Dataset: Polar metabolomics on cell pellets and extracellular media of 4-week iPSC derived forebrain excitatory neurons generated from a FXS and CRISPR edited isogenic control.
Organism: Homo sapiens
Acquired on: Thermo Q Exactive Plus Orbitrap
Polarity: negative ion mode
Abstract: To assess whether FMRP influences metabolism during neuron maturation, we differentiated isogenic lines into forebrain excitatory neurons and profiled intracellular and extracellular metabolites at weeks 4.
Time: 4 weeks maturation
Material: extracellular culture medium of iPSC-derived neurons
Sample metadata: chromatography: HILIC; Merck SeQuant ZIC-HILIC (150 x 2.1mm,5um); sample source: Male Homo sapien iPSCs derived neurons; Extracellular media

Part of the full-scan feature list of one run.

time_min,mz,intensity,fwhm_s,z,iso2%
5.77,130.134,6.4e4,6,-,-
5.77,437.054,6.0e4,9,-,-
5.77,418.047,6.0e4,7,-,-
5.77,515.031,5.3e4,6,-,-
5.79,448.180,2.4e5,31,-,-
5.79,140.071,1.4e5,76,-,-
5.79,150.039,1.4e5,13,-,-
5.79,197.058,1.1e5,9,-,-
5.79,152.082,1.1e5,19,-,-
5.79,135.038,1.0e5,14,-,-
5.79,296.127,1.0e5,7,-,-
5.79,248.115,7.1e4,4,-,-
5.79,236.094,7.0e4,9,-,-
5.79,188.046,6.4e4,9,-,-
5.79,280.132,5.8e4,7,-,-
5.79,171.030,5.5e4,7,-,-
5.79,243.088,5.3e4,6,-,-
5.82,489.035,3.4e5,9,1,15
5.82,116.049,3.2e5,16,-,-
5.82,689.236,1.1e5,10,1,-
5.82,136.990,8.8e4,16,-,-
5.82,185.057,8.4e4,7,-,-
5.82,217.084,7.7e4,10,-,-
5.82,407.173,5.7e4,7,-,-
5.84,322.069,3.0e5,9,1,-
5.84,176.002,2.7e5,11,-,-
5.84,126.019,1.3e5,16,-,-
5.84,178.073,1.0e5,16,-,-
5.84,414.171,1.0e5,10,1,-
5.84,134.054,9.6e4,11,-,-
5.84,322.009,9.4e4,11,-,-
5.84,117.055,8.2e4,9,-,-
5.84,144.029,6.6e4,6,-,-
5.84,272.116,5.9e4,4,-,-
5.84,479.138,5.7e4,9,-,-
5.84,221.068,5.5e4,10,-,-
5.85,429.155,3.6e5,7,1,-
5.85,451.137,6.6e4,10,1,-
5.85,480.183,5.8e4,11,-,-
5.87,117.020,3.2e5,11,-,-
5.87,144.045,2.4e5,20,-,-
5.87,377.048,2.0e5,9,1,-
5.87,116.034,1.5e5,40,-,-
5.87,139.006,7.7e4,17,-,-
5.87,185.111,7.4e4,29,-,-
5.87,157.076,7.1e4,7,-,-
5.87,485.147,7.1e4,13,-,-
5.89,265.057,1.7e5,16,1,-
5.89,241.038,9.0e4,10,-,-
5.89,241.121,8.8e4,11,-,-
5.89,148.070,7.2e4,6,-,-
5.89,271.132,6.8e4,4,-,-
5.89,256.120,6.0e4,7,-,-
5.91,158.060,2.2e5,20,-,-
5.91,116.927,1.3e5,85,-,-
5.91,299.066,1.3e5,19,-,-
5.91,124.990,6.3e4,9,-,-
5.92,331.029,7.4e4,13,-,-
5.94,93.045,3.0e5,14,-,-
5.94,194.905,1.1e5,50,-,-
5.96,106.980,3.1e5,57,-,-
5.96,185.118,6.1e4,9,-,-
5.99,83.013,8.9e4,34,-,-
5.99,242.078,8.9e4,13,-,-
6.01,256.095,1.3e5,10,-,-
6.01,186.042,8.9e4,24,-,-
6.01,192.088,7.7e4,7,-,-
6.01,124.014,6.9e4,7,-,-
6.01,138.019,6.1e4,9,-,-
6.01,165.074,5.7e4,10,-,-
6.03,90.970,9.5e4,25,-,-
6.03,119.035,9.2e4,7,-,-
6.03,103.998,9.2e4,27,-,-
6.03,151.070,9.0e4,27,-,-
6.03,123.067,8.7e4,32,-,-
6.03,188.046,8.1e4,9,-,-
6.03,71.012,7.3e4,9,-,-
6.03,365.038,6.7e4,13,-,-
6.03,145.059,6.5e4,7,-,-
6.03,156.943,6.1e4,13,-,-
6.03,136.039,5.8e4,12,-,-
6.03,165.066,5.7e4,9,-,-
6.03,109.003,5.5e4,7,-,-
6.03,147.075,5.3e4,7,-,-
6.03,167.045,5.3e4,12,-,-
6.06,117.020,2.5e5,9,-,-
6.06,146.024,1.7e5,116,-,-
6.06,181.051,1.1e5,27,-,-
6.06,134.054,1.0e5,12,-,-
6.06,195.067,9.8e4,14,-,-
6.06,124.059,8.3e4,26,-,-
6.06,164.057,8.0e4,12,-,-
6.06,280.096,7.6e4,9,-,-
6.06,201.041,7.4e4,12,-,-
6.06,123.038,7.2e4,6,-,-
6.06,179.093,7.1e4,9,-,-
6.06,173.066,6.7e4,6,-,-
6.06,265.121,6.4e4,9,-,-
6.06,211.081,6.3e4,7,-,-
6.06,292.132,6.1e4,6,-,-
6.06,204.052,5.9e4,6,-,-
6.06,198.042,5.6e4,6,-,-
6.06,232.120,5.4e4,4,-,-
6.06,306.111,5.4e4,6,-,-
6.06,174.030,5.2e4,6,-,-
6.08,176.065,8.6e4,13,-,-
6.08,175.098,8.0e4,16,-,-
6.08,148.070,7.5e4,19,-,-
6.08,163.050,7.3e4,12,-,-
6.08,221.068,6.7e4,7,-,-
6.09,263.077,1.4e5,12,-,-
6.11,152.001,1.1e5,25,-,-
6.11,198.954,7.0e4,16,-,-
6.13,155.946,8.4e4,22,-,-
6.13,74.992,7.4e4,32,-,-
6.13,130.091,6.8e4,6,-,-
6.13,83.032,6.5e4,6,-,-
6.13,158.126,6.3e4,16,-,-
6.13,243.062,2.1e5,12,1,-
6.15,228.932,1.5e5,20,-,-
6.15,215.068,1.4e5,26,-,-
6.15,206.046,9.6e4,16,-,-
6.15,180.957,7.1e4,17,-,-
6.15,85.039,7.1e4,17,-,-
6.15,136.990,6.1e4,9,-,-
6.15,293.115,5.8e4,13,-,-
6.18,312.012,6.8e4,14,-,-
6.18,305.032,6.4e4,19,-,-
6.18,244.906,6.3e4,10,-,-
6.20,100.984,1.3e5,53,-,-
6.20,154.086,1.2e5,36,-,-
6.20,191.019,7.1e4,7,-,-
6.20,164.115,6.9e4,25,-,-
6.23,96.044,1.2e5,92,-,-
6.23,156.066,9.1e4,27,-,-
6.23,171.040,7.5e4,10,-,-
6.23,130.081,6.5e4,6,-,-
6.23,127.075,6.0e4,10,-,-
6.23,320.896,5.3e4,13,-,-
6.25,114.018,3.9e5,56,-,-
6.25,76.003,3.3e5,11,-,-
6.25,94.003,3.3e5,67,-,-
6.25,162.959,2.6e5,36,-,-
6.25,115.014,2.2e5,17,-,-
6.25,115.050,1.7e5,60,-,-
6.25,84.019,1.6e5,20,-,-
6.25,76.987,1.3e5,13,-,-
6.25,106.036,1.0e5,12,-,-
6.25,174.041,9.8e4,29,-,-
6.25,124.014,9.7e4,21,-,-
6.25,163.070,8.5e4,14,-,-
6.25,201.041,8.2e4,6,-,-
6.25,139.061,7.1e4,7,-,-
6.25,145.040,6.5e4,6,-,-
6.25,298.914,6.3e4,22,-,-
6.25,198.042,6.2e4,6,-,-
6.25,235.084,5.4e4,4,-,-
6.27,165.077,3.6e5,95,-,-
6.27,110.043,3.2e5,97,-,-
6.27,146.054,3.1e5,60,-,-
6.27,187.081,1.3e5,95,-,-
6.27,126.030,1.3e5,93,-,-
6.27,106.043,1.1e5,9,-,-
6.27,122.966,1.0e5,22,-,-
6.27,72.992,8.8e4,32,-,-
6.27,123.038,8.2e4,13,-,-
6.27,127.014,7.7e4,11,-,-
6.27,209.067,5.7e4,6,-,-
6.27,207.052,5.2e4,7,-,-
6.30,164.082,3.6e5,60,-,-
6.30,243.100,2.6e5,50,-,-
6.30,177.041,2.3e5,53,-,-
6.30,104.024,2.1e5,42,-,-
6.30,153.030,1.6e5,34,-,-
6.30,121.059,1.5e5,54,-,-
6.30,266.116,1.3e5,19,-,-
6.30,129.018,1.2e5,14,-,-
6.30,244.120,1.1e5,10,-,-
6.30,217.084,1.1e5,23,-,-
6.30,168.041,1.1e5,56,-,-
6.30,178.073,1.1e5,23,-,-
6.30,281.116,9.8e4,19,-,-
6.30,206.068,9.7e4,12,-,-
6.30,192.088,9.7e4,29,-,-
6.30,100.998,9.5e4,7,-,-
6.30,168.077,9.4e4,31,-,-
6.30,167.045,9.2e4,14,-,-
6.30,217.109,8.9e4,10,-,-
6.30,110.071,8.7e4,42,-,-
6.30,283.132,7.1e4,6,-,-
6.30,271.132,7.0e4,7,-,-
6.30,224.058,6.9e4,6,-,-
6.30,229.109,6.3e4,4,-,-
6.30,251.069,5.9e4,7,-,-
6.30,291.112,5.6e4,4,-,-
6.32,167.057,1.3e5,100,-,-
6.32,179.093,1.0e5,13,-,-
6.32,292.892,8.5e4,17,-,-
6.33,256.136,7.1e4,11,-,-
6.35,290.037,2.0e5,13,-,-
6.35,141.030,1.1e5,26,-,-
6.37,188.057,4.0e5,54,-,-
6.37,123.019,4.0e5,42,-,-
6.37,178.061,3.9e5,37,-,-
6.37,169.051,3.8e5,46,-,-
6.37,159.030,3.7e5,21,-,-
6.37,142.040,3.4e5,43,-,-
6.37,158.071,3.3e5,46,-,-
6.37,158.035,3.2e5,49,-,-
6.37,242.105,3.2e5,17,-,-
6.37,191.093,3.2e5,59,-,-
6.37,176.082,3.1e5,53,-,-
6.37,182.046,3.1e5,40,-,-
6.37,199.062,3.0e5,43,-,-
6.37,239.105,2.9e5,21,-,-
6.37,176.046,2.9e5,37,-,-
6.37,115.029,2.8e5,41,-,-
6.37,199.073,2.8e5,54,-,-
6.37,188.094,2.8e5,41,-,-
6.37,143.035,2.6e5,40,-,-
6.37,213.078,2.5e5,21,-,-
6.37,185.046,2.4e5,49,-,-
6.37,227.105,2.4e5,3,-,-
6.37,147.055,2.3e5,20,-,-
6.37,172.051,2.3e5,53,-,-
6.37,203.057,2.2e5,53,-,-
6.37,224.094,2.2e5,21,-,-
6.37,217.073,2.2e5,23,-,-
6.37,215.093,2.2e5,54,-,-
6.37,251.105,2.1e5,15,1,-
6.37,162.030,2.1e5,53,-,-
6.37,197.083,2.1e5,46,-,-
6.37,218.068,2.1e5,53,-,-
6.37,223.074,2.1e5,13,-,-
6.37,252.100,2.0e5,5,-,-
6.37,187.073,2.0e5,40,-,-
6.37,170.046,1.9e5,44,-,-
6.37,218.104,1.9e5,41,-,-
6.37,141.066,1.8e5,60,-,-
6.37,149.054,1.7e5,60,-,-
6.37,230.068,1.7e5,6,-,-
6.37,207.088,1.7e5,53,-,-
6.37,187.098,1.6e5,26,-,-
6.37,269.116,1.6e5,23,-,-
6.37,264.101,1.6e5,10,-,-
6.37,189.041,1.6e5,41,-,-
6.37,244.084,1.6e5,15,-,-
6.37,222.078,1.5e5,9,-,-
6.37,282.111,1.5e5,21,-,-
6.37,197.058,1.5e5,24,-,-
6.37,246.100,1.4e5,6,-,-
6.37,141.020,1.4e5,13,-,-
6.37,257.116,1.4e5,20,-,-
6.37,214.109,1.4e5,40,-,-
6.37,100.003,1.4e5,50,-,-
6.37,174.030,1.4e5,16,-,-
6.37,192.077,1.3e5,40,-,-
6.37,108.032,1.3e5,31,-,-
6.37,188.082,1.3e5,14,-,-
6.37,181.051,1.3e5,11,-,-
6.37,149.082,1.3e5,52,-,-
6.37,129.045,1.3e5,26,-,-
6.37,231.089,1.3e5,4,-,-
6.37,226.109,1.2e5,26,-,-
6.37,271.095,1.2e5,4,-,-
6.37,170.072,1.2e5,33,-,-
6.37,265.085,1.2e5,4,-,-
6.37,153.066,1.2e5,56,-,-
6.37,242.068,1.1e5,5,-,-
6.37,253.121,1.1e5,7,-,-
6.37,152.082,1.1e5,69,-,-
6.37,176.065,1.1e5,34,-,-
6.37,254.105,1.1e5,19,-,-
6.37,216.052,1.1e5,27,-,-
6.37,234.100,1.1e5,19,-,-
6.37,229.073,1.1e5,5,-,-
6.37,236.094,1.1e5,4,-,-
6.37,221.068,1.1e5,4,-,-
6.37,263.105,1.1e5,4,-,-
6.37,239.069,1.1e5,9,-,-
6.37,194.939,1.1e5,36,-,-
6.37,199.098,1.1e5,47,-,-
6.37,296.127,1.0e5,13,-,-
6.37,241.121,1.0e5,4,-,-
6.37,194.057,1.0e5,30,-,-
6.37,238.085,1.0e5,13,-,-
6.37,284.127,1.0e5,4,-,-
6.37,208.062,1.0e5,26,-,-
6.37,273.111,9.9e4,7,-,-
6.37,257.079,9.7e4,14,-,-
6.37,248.079,9.6e4,10,-,-
6.37,256.084,9.5e4,11,-,-
6.37,270.111,9.5e4,29,-,-
6.37,235.074,9.3e4,4,-,-
6.37,205.109,9.2e4,6,-,-
6.37,233.104,9.2e4,4,-,-
6.37,285.111,9.0e4,4,-,-
6.37,226.085,8.9e4,13,-,-
6.37,326.188,8.7e4,68,-,-
6.37,201.041,8.4e4,10,-,-
6.37,190.081,8.2e4,13,-,-
6.37,321.122,8.2e4,4,-,-
6.37,298.106,8.1e4,4,-,-
6.37,235.083,8.0e4,4,-,-
6.37,254.116,7.5e4,6,-,-
6.37,224.058,7.3e4,6,-,-
6.37,197.046,7.3e4,9,-,-
6.37,287.127,7.1e4,4,-,-
6.37,280.132,7.1e4,11,-,-
6.37,292.132,7.0e4,4,-,-
6.37,272.116,7.0e4,4,-,-
6.37,299.127,6.9e4,4,-,-
6.37,300.122,6.6e4,4,-,-
6.37,313.931,6.4e4,9,-,-
6.37,283.095,6.2e4,7,-,-
6.37,224.069,6.0e4,4,-,-
6.39,156.063,1.8e5,10,-,-
6.39,208.934,1.8e5,30,-,-
6.39,259.095,1.0e5,22,-,-
6.39,180.041,1.0e5,39,-,-
6.39,126.055,1.0e5,57,-,-
6.39,80.010,9.3e4,47,-,-
6.39,139.014,8.7e4,24,-,-
6.39,109.003,8.3e4,7,-,-
6.39,290.116,6.5e4,4,-,-
6.39,234.042,6.5e4,11,-,-
6.39,234.922,6.3e4,4,-,-
6.39,256.024,5.9e4,7,-,-
6.39,334.001,5.6e4,4,-,-
6.39,247.084,5.3e4,4,-,-
6.40,262.029,1.2e5,11,-,-
6.42,173.957,2.9e5,76,-,-
6.42,121.087,1.5e5,11,-,-
6.42,99.055,1.0e5,21,-,-
6.42,90.970,1.0e5,13,-,-
6.42,132.867,9.9e4,14,-,-
6.42,310.903,7.0e4,14,-,-
6.42,74.992,6.3e4,6,-,-
6.42,295.125,5.2e4,10,-,-
6.44,117.068,2.8e5,13,-,-
6.44,144.066,1.3e5,184,-,-
6.44,286.912,9.6e4,6,-,-
6.44,279.100,8.1e4,7,-,-
6.44,165.066,7.2e4,10,-,-
6.44,220.146,5.3e4,3,-,-
6.47,122.071,2.1e5,72,-,-
6.47,206.046,1.0e5,21,-,-
6.47,312.173,9.3e4,70,-,-
6.47,90.026,8.9e4,6,-,-
6.47,245.116,6.8e4,10,-,-
6.47,178.081,6.7e4,6,-,-
6.47,173.065,6.6e4,9,-,-
6.49,253.116,1.4e5,4,-,-
6.49,181.051,1.4e5,7,-,-
6.49,182.056,1.2e5,9,-,-
6.49,164.065,1.1e5,9,-,-
6.49,190.081,8.3e4,7,-,-
6.49,250.085,8.1e4,6,-,-
6.49,225.078,7.4e4,4,-,-
6.49,127.014,7.2e4,7,-,-
6.49,156.031,6.6e4,6,-,-
6.51,152.001,1.2e5,40,-,-
6.51,136.014,1.1e5,56,-,-
6.51,140.985,7.1e4,6,-,-
6.51,221.068,6.0e4,9,-,-
6.51,248.115,5.3e4,10,-,-
6.54,328.102,9.6e4,10,-,-
6.54,126.066,6.7e4,7,-,-
6.54,362.086,5.7e4,10,-,-
6.56,185.154,1.3e5,33,-,-
6.56,78.966,7.6e4,6,-,-
6.56,213.186,7.0e4,13,-,-
6.56,254.008,6.9e4,9,-,-
6.58,339.200,2.0e5,37,-,-
6.58,168.033,1.9e5,14,-,-
6.58,260.013,1.8e5,7,-,-
6.58,154.048,1.7e5,10,-,-
6.58,291.094,1.3e5,9,-,-
6.58,172.046,1.1e5,9,-,-
6.58,238.128,1.0e5,33,-,-
6.58,341.109,1.0e5,20,-,-
6.58,357.066,8.2e4,7,-,-
6.58,309.092,5.4e4,7,-,-
6.59,232.026,7.6e4,9,-,-
6.61,169.097,3.9e5,39,-,-
6.61,288.022,3.1e5,10,-,-
6.61,96.976,2.5e5,122,-,-
6.61,265.148,2.4e5,40,-,-
6.61,174.954,1.8e5,73,-,-
6.61,221.154,1.7e5,26,1,-
6.61,114.094,1.7e5,9,-,-
6.61,114.066,1.4e5,7,-,-
6.61,135.011,1.3e5,30,-,-
6.61,236.105,1.2e5,26,1,-
6.61,155.946,1.0e5,50,-,-
6.61,103.998,9.7e4,59,-,-
6.61,139.061,9.6e4,20,-,-
6.61,253.121,8.9e4,13,-,-
6.61,233.104,7.1e4,9,-,-
6.61,269.080,7.0e4,4,-,-
